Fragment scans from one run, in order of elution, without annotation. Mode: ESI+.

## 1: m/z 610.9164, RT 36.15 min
strong (>30%): 221.1741 239.1141 284.9531 299.0301 355.0350 355.9560 356.3101 426.7580 441.7370 510.9101
medium (5-30%): 168.0010 285.8481 299.8571 357.0290 384.9171 400.7681 415.9700 468.7840 483.6690 484.0060 514.9360 543.0900

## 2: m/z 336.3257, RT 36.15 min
strong (>30%): 56.9640 68.9820 70.9930 81.0121 85.1110 89.0430 95.1290 97.0920 111.1171 123.1441 133.0320 149.0041 150.8481 171.1050 175.1530 177.0891 188.9300 247.9631 276.0700 294.1880 301.2930 319.2440

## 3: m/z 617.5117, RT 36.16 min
strong (>30%): 252.2161 253.2351 266.2801 267.2980 357.8370 384.7610 385.6860 399.7670 400.7050 401.7810 442.7730 469.8161 511.8440
medium (5-30%): 95.0591 386.1320 427.7211 428.0410 441.8760 451.6931 484.6591 526.8970 553.9510

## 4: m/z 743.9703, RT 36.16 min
strong (>30%): 184.0060 412.7980 454.7920 469.7450 496.7830 511.8240 538.9990 620.8981 743.9611
medium (5-30%): 142.1780 399.7490 400.8891 427.1360 427.8560 428.6760 470.1580 483.8560 496.0300 525.7050 578.6860 621.3420 701.8850

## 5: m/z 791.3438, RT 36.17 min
strong (>30%): 184.0670
medium (5-30%): 314.3030 315.3260 775.3781
weak (<5%): 264.1490 651.4980 733.6960 774.6600

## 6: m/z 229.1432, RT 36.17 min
strong (>30%): 100.0800
medium (5-30%): 54.9711 68.9581 88.0531 94.9991 108.0910 114.0970 115.0660
weak (<5%): 56.8990 67.0420 71.0380 72.9970 81.0400 96.9811 100.9270 105.0850 111.0811 145.0530 150.9690 168.9760 187.1520 211.0110

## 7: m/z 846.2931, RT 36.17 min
strong (>30%): 149.0490 167.0341 184.0130 221.0650 225.0520 239.1010 286.3000 294.9940 298.9920 369.1840
medium (5-30%): 173.1200 227.1100 238.7490 243.2500 354.9890 388.0010 508.7191 564.1241 606.0981 663.5820 724.9220 761.7311

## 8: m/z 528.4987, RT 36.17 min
strong (>30%): 104.0891 184.0880
medium (5-30%): 86.0810 511.4651
weak (<5%): 103.1151 123.1381 257.8130 512.0190

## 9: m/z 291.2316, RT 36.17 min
strong (>30%): 56.9671 105.0061 120.9941 197.1240 273.2531
medium (5-30%): 58.9400 69.0660 80.9520 85.1050 89.0100 95.1250 122.8811 137.0481 161.0550 175.1821 178.9200 189.1061 207.0300 213.0501 231.2200 245.2150 255.2731

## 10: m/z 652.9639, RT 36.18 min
strong (>30%): 513.9720 556.0210
medium (5-30%): 387.8160 388.1960 401.8900 403.1400 428.8421 430.0430 444.7220 445.8990 461.2730 471.1421 471.8210 472.2090 486.0520 486.6760 507.6920 528.7600 529.1021 529.6200 531.9860 637.8491

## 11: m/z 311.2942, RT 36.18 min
strong (>30%): 221.1281 225.0180 239.0641
medium (5-30%): 57.0210 69.0151 73.0151 83.0060 91.0331 95.0110 97.1280 111.0721 227.0670
weak (<5%): 54.9580 81.0880 85.0410 93.0901 107.0520 109.0120 148.9960 209.2130 223.0400 293.1660

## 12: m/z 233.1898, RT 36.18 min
strong (>30%): 57.0850 104.9750 130.9550 145.0510 173.0540 177.0381 178.0910 191.0811 215.0570
medium (5-30%): 54.9060 58.9240 80.9690 83.0080 107.1080 109.0450 119.1301 133.0790 135.1030 162.9720 175.0910 190.1571 204.9330

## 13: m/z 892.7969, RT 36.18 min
strong (>30%): 184.1930 575.3880 575.7300 577.6260 601.5630 620.8060 624.5931 807.7311
medium (5-30%): 91.0270 239.1911 280.7860 313.0960 349.1330 354.1820 489.1420 514.7940 545.4410 552.3140 601.8780 619.6141 651.4141 748.5400

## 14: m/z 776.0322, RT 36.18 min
strong (>30%): 384.7201 426.9240 468.8460 483.8370 510.8800 514.8720 542.9360 579.0020 606.0270 716.0800
medium (5-30%): 315.3791 316.3300 356.6520 399.6930 441.7310 515.8120 525.9811 526.9380 552.9230 564.7810 591.9760 592.7090

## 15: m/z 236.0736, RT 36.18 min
strong (>30%): 56.9291 140.9700 180.1160 219.0480
medium (5-30%): 55.9691 58.0260 76.9100 104.1040 104.9370 133.0440 135.1131 179.0721 218.1950
weak (<5%): 59.0500 71.0140 107.0520 121.0100 123.8790 159.0600 162.9801 171.0450 194.0001

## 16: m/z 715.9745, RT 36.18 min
strong (>30%): 356.8080 384.6800 384.9901 399.8140 426.8030 441.8080 468.9150 510.9641 514.7750 542.9641 578.7420 579.1100 605.9091
medium (5-30%): 400.6880 425.6860 472.7440 483.7940 511.5530 521.8011 564.0320 564.7490 591.9620

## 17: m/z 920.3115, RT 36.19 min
strong (>30%): 149.0241 221.1440 225.0310 239.1260 295.0940 299.0180
medium (5-30%): 86.0560 167.0090 220.7640 227.0100 306.0120 307.0280 312.9430 321.9061 354.7770 369.1301 390.8401 504.8551 520.7621 652.5560 668.4821 853.5370

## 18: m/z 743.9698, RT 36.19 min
strong (>30%): 184.0650 621.9120
medium (5-30%): 142.0230 355.9320 385.7541 427.8051 470.5580 484.8451 496.8321 497.8420 498.2390 511.8281 512.7191 526.8120 539.7531 540.0590 620.8021
weak (<5%): 429.9990 495.8610 538.8391 540.4310 603.4180

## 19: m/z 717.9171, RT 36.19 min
strong (>30%): 184.0140 386.9530 428.7230 443.7050 470.8850 512.8540 516.7791 580.8620
medium (5-30%): 356.8080 358.6900 384.6640 400.7880 412.8781 427.6550 429.1170 442.8000 468.9281 523.8940 538.9781 544.9230 565.9380 608.0370

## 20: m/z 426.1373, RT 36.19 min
strong (>30%): 229.0210 355.8871
medium (5-30%): 59.0571 71.0651 100.9800 121.0000 149.1251 155.1000 201.9950 270.9200 271.3010 348.9901 354.9150 370.0330 383.9270 409.2720
weak (<5%): 80.9880 84.9430 94.9060 109.0271 302.1821 367.2131

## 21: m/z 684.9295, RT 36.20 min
strong (>30%): 91.0730 239.1520 355.0080 356.2030 359.0060 359.7380 411.4430 429.0900 430.1300
medium (5-30%): 149.0760 225.0151 226.1851 298.9481 340.9961 355.7800 360.1100 439.4110 467.3860 476.7821 511.0180 518.8250 553.2761

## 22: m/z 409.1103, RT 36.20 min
strong (>30%): 228.9861 271.1000
medium (5-30%): 56.9460 69.0200 80.9950 83.0891 95.0630 97.0440 106.8920 110.8741 125.1630 145.1530 168.0290 177.2280 279.1701 348.9860 352.8740 356.7210 367.0700 373.2500 380.6880 391.4081

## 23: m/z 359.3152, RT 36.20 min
strong (>30%): 99.0100 99.9980
medium (5-30%): 57.0090 69.0280 71.0500 72.9691 81.0460 82.9950 85.0750 90.9570 94.9900 97.0640 108.9851 123.0590 137.1130 177.0501 191.0830 226.0661 270.0830 299.1940 341.2660
weak (<5%): 238.0130

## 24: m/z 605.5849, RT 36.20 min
strong (>30%): 299.2610 346.2950 570.6290
medium (5-30%): 80.9691 94.9800 109.0100 264.3150 265.1601
weak (<5%): 69.0780 70.9981 83.0570 111.1180 121.1421 123.1180 135.0931 225.1610 254.2040 263.9530 587.4650

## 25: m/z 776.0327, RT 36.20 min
strong (>30%): 386.7490 428.9060 470.7900 512.8950 516.7150 544.7321 608.0690 718.0130
medium (5-30%): 356.9991 358.7491 387.0790 402.7160 427.7340 443.7421 469.9111 485.9540 513.4401 517.0270 528.9570 555.1390 581.1031 593.8000

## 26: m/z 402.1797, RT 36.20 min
strong (>30%): 99.0380 221.1371 222.0650 224.9940 226.0130 239.1370 240.0630 296.0721 300.0530
medium (5-30%): 72.8980 91.0740 99.9851 128.9560 149.0290 150.0010 167.0230 168.0180 171.1040 185.0500 228.0230 295.1100 314.2180

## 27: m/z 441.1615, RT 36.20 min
strong (>30%): 99.0311 352.1220
medium (5-30%): 68.9910 83.0490 159.0420 181.0590 265.1640 370.7260 381.1380 385.1320 398.8370
weak (<5%): 57.0021 95.0860 97.0551 102.0691 123.1060 134.9810 203.1760 315.1310 328.8600 354.7200 357.0500

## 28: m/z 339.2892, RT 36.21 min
strong (>30%): 54.9780 56.9481 68.9730 71.1021 81.0991 83.0691 95.0890 97.0900 109.0710 111.1090 135.0910 304.2990 322.3061
medium (5-30%): 85.0500 96.0720 99.9760 112.0620 114.1030 121.1021 123.1130 125.0660 283.1210

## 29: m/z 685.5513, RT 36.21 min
strong (>30%): 570.6630
medium (5-30%): 85.1121 184.1910 221.0170 224.9380 239.0430 298.9641 355.0760 356.0150 359.1230 359.9140 429.9751 440.3220
weak (<5%): 91.0131 95.1220 100.1081 137.1271 284.8860 341.0020 341.9861 358.6980 519.6671

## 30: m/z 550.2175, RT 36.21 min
strong (>30%): 384.7600 426.8040 468.9271
medium (5-30%): 221.0911 222.1010 223.0800 227.0690 239.1280 240.0670 241.1140 296.0580 313.1341 355.9890 356.8441 372.0670 497.2151 510.9460
weak (<5%): 225.0271 242.0161 302.1970 384.0280 441.2570

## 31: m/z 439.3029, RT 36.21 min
strong (>30%): 327.1700 383.1891
medium (5-30%): 56.9010 379.2410
weak (<5%): 81.0260 85.0640 97.1240 102.1150 109.0730 112.9130 121.1480 239.2081

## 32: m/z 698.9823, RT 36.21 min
strong (>30%): 221.0110 222.0890 224.9601 226.0940 239.1540 240.1110 295.1870 296.0740 300.0221 369.0981 370.1050 635.1000
medium (5-30%): 148.8680 166.9990 281.0630 282.0050 298.9650 506.8811 529.8270 532.8830 556.9730 680.8060

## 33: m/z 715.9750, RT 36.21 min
strong (>30%): 384.7460 385.8420 426.6960 469.8391 511.9070 515.9171 543.9020 579.9500 606.9910
medium (5-30%): 357.6820 399.8510 401.8061 428.0351 442.8631 468.9880 473.7480 483.8890 484.9280 510.8430 522.8020 564.9150 565.9390

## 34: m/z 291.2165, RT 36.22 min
strong (>30%): 56.9691 105.0420 120.9280 197.0120
medium (5-30%): 84.9971 88.9780 106.9921 109.0410 123.0471 135.1500 137.1180 147.1821 149.1380 163.1361 177.1460 189.1750 207.0991 212.9780 234.9950 245.3080 255.1891 273.1780

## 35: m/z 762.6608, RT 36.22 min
strong (>30%): 184.0130
medium (5-30%): 185.0410 186.0311
weak (<5%): 86.0821 575.7030

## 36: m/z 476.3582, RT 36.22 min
strong (>30%): 148.9991 166.9760 221.0710 225.0081 239.0231 295.1761 299.0190 369.1270
medium (5-30%): 73.0300 91.0460 227.0390 280.9960 313.1790 355.0461 381.2350
weak (<5%): 97.1310 117.0191 158.9820 222.9431 285.0400 296.9850 363.0751

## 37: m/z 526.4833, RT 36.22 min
strong (>30%): 100.0630
medium (5-30%): 56.9400 70.9821 82.9351 88.9800 102.0350 109.0071 133.0270 161.2060 177.0221 184.0720 202.0620 327.3221 372.9630 384.8531 399.8421 400.3350 400.7350 426.5061 442.5220 462.4141 473.4290

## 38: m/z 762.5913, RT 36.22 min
strong (>30%): 184.0280
medium (5-30%): 185.1600 186.0650

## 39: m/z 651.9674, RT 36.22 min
strong (>30%): 264.3220 265.2141 383.7740 425.7580 467.9540 509.8620 552.0460
medium (5-30%): 252.2590 282.3110 283.1891 355.7990 398.6580 399.4750 399.9880 426.2350 440.6720 441.9441 482.8280 524.6900 525.0780 583.9960 633.6210

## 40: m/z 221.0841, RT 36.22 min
strong (>30%): 149.0070
medium (5-30%): 56.9951 75.0520 90.9540 93.0160 208.9580
weak (<5%): 44.9090 68.9640 74.0770 88.9970 95.0470 97.1170 107.0810 109.0200 121.1100 123.1640 135.0511 139.0681 163.0811 177.0520 181.0590 195.1311

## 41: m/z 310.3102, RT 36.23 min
strong (>30%): 56.9791 59.0061 68.9861 101.0810
medium (5-30%): 54.9940 84.9230 95.0481 97.1050 100.1320 107.0890 108.9020 111.0851 123.1630 128.0870 135.0030 149.0480 163.0710 208.1160 209.1390 233.2270 265.2720 275.2970

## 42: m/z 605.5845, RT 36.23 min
strong (>30%): 299.2420 300.3150 346.4120 347.2420 571.5811
medium (5-30%): 81.0731 109.0610 123.0640 265.1620 284.1600 340.3271 347.6520 472.8690 522.9241 564.7350 565.2670 572.0870
weak (<5%): 111.0421 131.0411 254.1481 266.2381 570.6330

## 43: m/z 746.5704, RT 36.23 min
strong (>30%): 184.0341
medium (5-30%): 286.3310 622.6061
weak (<5%): 86.0300 184.9890 605.5710

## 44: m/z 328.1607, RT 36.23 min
strong (>30%): 221.0760 225.0170 239.1171
medium (5-30%): 56.9320 73.0230 90.9820 99.0720
weak (<5%): 67.0340 69.0510 71.0540 111.0980 149.0400 153.9510 164.9940 182.1110 227.0240 230.2000 233.8900 237.9190 238.2430 310.1080 311.3311

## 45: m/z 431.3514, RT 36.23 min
strong (>30%): 167.0760 360.9940
medium (5-30%): 57.0250 71.0570 73.0580 80.9630 85.0051 91.0410 123.0200 133.0570 148.9780 151.1040 164.9820 203.1310 204.8231 207.1650 221.1450 235.0161 312.7980 345.1100 395.1540 413.2290

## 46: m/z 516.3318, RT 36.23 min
strong (>30%): 102.1060
medium (5-30%): 119.1570 126.9871 134.9200 327.2220 355.2610 499.4241
weak (<5%): 68.9491 81.0320 94.9921 109.0951 132.9400 191.0880 281.1750 299.3100 404.2800 414.1541 415.2451 422.1570 445.2740 462.9800 498.4700

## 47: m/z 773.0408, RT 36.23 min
strong (>30%): 149.0141 167.0290 184.0660 220.9811 222.0001 225.0681 239.0251 240.0900 295.1501 296.0110 300.0410 381.6630 423.8060 465.8470 507.9710 539.8940 712.8850
medium (5-30%): 282.0380 298.8640 299.1930 369.1700 370.1400

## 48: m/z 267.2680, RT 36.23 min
strong (>30%): 56.9860 109.1160
medium (5-30%): 55.0360 68.9500 71.0620 81.1080 83.0171 85.0640 96.9520 98.9630 101.0611 121.0540 123.1110 147.1040 149.0690 151.0450 163.0790 165.0380 168.9921 193.1270 225.1030 249.0551

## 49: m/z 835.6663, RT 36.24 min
strong (>30%): 183.9621 652.6340
medium (5-30%): 86.1031 184.9970 776.6420
weak (<5%): 124.9581 146.8521

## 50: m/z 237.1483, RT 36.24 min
strong (>30%): 56.9620 58.8960 69.0161 81.1000 95.0590 109.0191 123.0390 181.1300 219.1590 220.1460
medium (5-30%): 66.9670 83.0450 96.9331 111.0870 121.0291 135.0300 137.0840 140.9981 163.1120 177.0461 178.9071 209.0330

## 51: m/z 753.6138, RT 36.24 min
strong (>30%): 184.0540 184.9880
medium (5-30%): 185.9440 570.5500
weak (<5%): 86.0770 572.4000

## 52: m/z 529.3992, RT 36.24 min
strong (>30%): 104.0540 184.0500 529.4031
medium (5-30%): 86.0750 102.1370 511.4271
weak (<5%): 60.0640 103.0590 410.9211

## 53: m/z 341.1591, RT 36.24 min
strong (>30%): 73.0340 91.0220 99.0400
medium (5-30%): 54.9821 56.9951 71.0130 81.0991 95.0400 324.9050
weak (<5%): 69.0440 74.9720 83.0581 85.0660 109.0370 123.1000 133.0491 215.1160 253.0650 269.1040 285.2780 323.1861 325.2881

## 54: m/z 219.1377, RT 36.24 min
strong (>30%): 100.0581
medium (5-30%): 54.9880 83.0090 83.9980 101.0660 102.1131 111.1030 112.0810 156.0270 174.0391
weak (<5%): 56.0611 58.9000 88.0330 129.0831 129.9500 155.0540 158.1761 159.8950 173.1540 176.1380 200.1920

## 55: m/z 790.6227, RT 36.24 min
strong (>30%): 184.0381
medium (5-30%): 86.0960 185.1550 186.0640 731.5021
weak (<5%): 146.8800 184.7770

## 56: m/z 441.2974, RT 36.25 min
strong (>30%): 99.0331 352.0960
medium (5-30%): 181.0830 381.2810
weak (<5%): 55.0520 56.9230 71.0490 95.0820 97.1140 102.1380 123.1280 159.0340 265.2030 315.2501 329.0901 385.1560

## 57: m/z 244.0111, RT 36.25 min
strong (>30%): 55.0051 83.0820
medium (5-30%): 73.0310 112.0340 160.0031 188.0620 216.0570
weak (<5%): 56.9581 57.9480 84.9480 97.0160 103.0150 113.9840 129.9990 134.9191 141.9420 155.0621 157.8360 162.0391 163.0971 180.1831 226.1590

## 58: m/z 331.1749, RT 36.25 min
strong (>30%): 99.0201
medium (5-30%): 54.9640 57.0320 70.9990 73.0471 81.0280 83.0580 91.0051 107.9861 117.1010 161.0770 275.0380 313.2900
weak (<5%): 69.0730 85.0670 95.0600 148.9560 163.0041 167.0560 176.9141 228.9930 271.2400

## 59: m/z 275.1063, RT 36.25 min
strong (>30%): 105.0630 197.0901
medium (5-30%): 57.0740 66.9370 69.0600 70.8900 80.9620 85.0030 95.0151 107.0620 111.0501 121.1040 122.9891 134.9921 145.0380 146.9790 148.9560 165.0081 172.9441 174.9380 201.0911 257.1230

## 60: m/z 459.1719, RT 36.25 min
strong (>30%): 149.0160 159.0040 167.0390 221.1330 225.0231 226.0030 239.1091 240.0170 299.0140 299.9110 383.3040
medium (5-30%): 56.9770 72.9270 119.0241 149.9060 168.0761 216.1880 222.1200 294.9890 296.1310 312.9671 370.0911

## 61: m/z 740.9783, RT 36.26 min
strong (>30%): 184.0791 185.0671 409.7840 465.7731 466.7550 493.9790 508.6570 509.1030 535.9710 617.4521 617.9000
medium (5-30%): 185.9831 358.8721 451.9490 466.3330 480.9701 481.9480 507.7620 522.9520 575.6830 607.6550 699.0690

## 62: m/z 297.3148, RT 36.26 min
strong (>30%): 54.9440 57.0191 73.0041 81.0470 91.1051 224.9750 227.0190
medium (5-30%): 69.0560 70.9600 82.9971 85.0490 92.9790 95.0901 97.0701 109.0770 111.0540 120.9870 139.0610 229.1040 279.2310 280.9951 282.8810

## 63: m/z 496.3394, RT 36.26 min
strong (>30%): 184.0910 384.1230 440.2500
medium (5-30%): 328.0080 383.1280 439.1320 478.3611
weak (<5%): 86.0950 89.0620 133.0331 258.0430 283.1150 327.0370 439.5280 478.8810

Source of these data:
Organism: Homo sapiens
Acquired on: Orbitrap Eclipse
Material: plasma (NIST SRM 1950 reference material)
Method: MS/MS in quadrupole linear ion trap
Project: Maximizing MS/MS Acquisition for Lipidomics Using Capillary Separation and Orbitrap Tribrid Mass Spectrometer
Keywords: lipidomics, nanoLC, tribrid instrument
Accession: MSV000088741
